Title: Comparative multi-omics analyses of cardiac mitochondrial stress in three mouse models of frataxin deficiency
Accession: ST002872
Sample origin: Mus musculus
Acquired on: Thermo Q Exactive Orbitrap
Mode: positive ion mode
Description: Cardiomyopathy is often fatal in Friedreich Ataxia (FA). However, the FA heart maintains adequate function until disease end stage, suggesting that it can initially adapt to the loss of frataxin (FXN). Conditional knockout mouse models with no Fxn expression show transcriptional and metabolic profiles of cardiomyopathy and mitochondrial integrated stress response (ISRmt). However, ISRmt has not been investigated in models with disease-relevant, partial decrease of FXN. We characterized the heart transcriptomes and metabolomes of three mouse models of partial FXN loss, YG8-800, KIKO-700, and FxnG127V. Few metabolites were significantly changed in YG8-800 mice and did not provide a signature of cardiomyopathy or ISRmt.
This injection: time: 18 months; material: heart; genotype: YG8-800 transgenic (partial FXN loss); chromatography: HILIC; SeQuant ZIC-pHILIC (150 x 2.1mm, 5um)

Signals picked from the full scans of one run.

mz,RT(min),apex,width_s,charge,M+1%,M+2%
141.091,19.16,1.1e5,35,-,-,-
203.060,19.16,9.6e4,9,-,-,-
115.075,19.16,8.2e4,25,-,-,-
144.102,19.16,7.3e4,10,-,-,-
275.978,19.16,6.7e4,10,-,-,-
136.075,19.16,5.4e4,18,-,-,-
108.044,19.16,5.2e4,9,-,-,-
214.090,19.16,5.0e4,10,-,-,-
240.011,19.16,4.4e4,5,-,-,-
202.122,19.16,4.1e4,10,-,-,-
157.086,19.16,3.9e4,20,-,-,-
298.944,19.16,3.9e4,5,-,-,-
154.050,19.16,3.6e4,5,-,-,-
508.003,19.16,3.2e4,5,-,-,-
227.060,19.18,1.5e5,8,-,-,-
